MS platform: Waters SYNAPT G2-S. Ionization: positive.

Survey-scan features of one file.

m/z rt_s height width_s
193.925 271 2.5e2 6
207.981 271 2.4e2 11
152.974 271 2.0e2 17
280.870 271 1.8e2 7
96.931 271 1.7e2 11
194.002 271 1.6e2 8
95.002 271 1.1e2 9
200.143 272 6.5e2 5
116.023 272 2.1e2 9
88.974 272 1.4e2 7
78.977 272 1.2e2 6
157.078 272 4.6e2 3
413.273 272 2.3e2 12
183.960 272 1.4e2 10
210.108 272 1.0e2 6
120.005 273 1.8e2 13
172.128 274 3.3e2 22
109.963 274 2.0e2 31
101.957 274 1.1e2 14
191.940 275 4.1e2 11
110.002 275 2.3e2 10
192.935 275 2.0e2 15
128.101 275 1.7e2 14
95.967 276 2.3e2 9
154.985 276 1.7e2 11
94.954 276 1.4e2 8
162.106 278 4.7e2 8
195.907 278 3.7e2 14
103.031 278 3.6e2 8
163.108 278 2.7e2 9
142.958 278 2.4e2 8
186.919 278 1.7e2 10
151.917 278 1.5e2 16
272.881 279 2.5e2 7
233.073 279 2.3e2 19
158.093 279 2.2e2 14
112.964 279 1.8e2 11
195.998 279 1.5e2 18
194.950 280 2.5e2 16
140.063 280 2.5e2 11
144.976 280 2.2e2 33
105.027 280 2.0e2 14
142.954 280 1.9e2 10
163.033 280 1.8e2 23
89.934 280 1.6e2 8
145.951 280 1.5e2 7
174.124 280 1.4e2 9
161.091 282 4.2e2 6
197.123 282 3.8e2 4
140.958 282 3.1e2 13
98.979 282 3.0e2 22
140.989 282 2.0e2 12
122.054 282 2.0e2 20
88.975 282 1.3e2 8
70.935 282 1.0e2 8
173.043 283 2.6e2 11
429.251 283 2.2e2 6
179.987 283 2.0e2 9
168.950 283 1.6e2 42
209.979 283 4.6e2 12
204.119 283 2.4e2 12
312.329 284 1.9e2 6
207.982 284 1.9e2 8
172.971 284 1.4e2 14
209.927 285 2.5e2 6
154.977 285 2.4e2 18
182.027 285 2.1e2 7
144.986 285 1.8e2 27
82.008 285 1.7e2 12
192.944 286 2.8e2 4
94.958 286 2.6e2 18
413.275 286 2.3e2 20
244.965 286 1.1e2 7
266.880 286 1.0e2 8
191.139 287 5.9e2 15
218.105 287 4.4e2 6
140.963 287 2.5e2 12
170.113 287 2.3e2 3
99.953 287 1.3e2 9
219.054 288 3.0e2 12
101.958 288 1.5e2 14
247.892 288 1.5e2 19
182.957 289 6.5e2 50
177.942 289 2.3e2 11
138.980 289 1.3e2 12
268.911 291 2.4e2 11
122.054 291 1.8e2 6
97.954 291 1.3e2 8
195.120 292 3.9e2 10
135.075 292 2.3e2 9
127.950 292 2.1e2 20
230.889 293 6.4e2 13
130.059 293 4.7e2 6
181.929 293 4.1e2 10
125.101 293 3.1e2 18
136.071 293 1.5e2 7
186.936 293 1.3e2 9
218.136 294 3.6e2 8
115.000 294 2.3e2 17
149.018 295 3.2e2 17
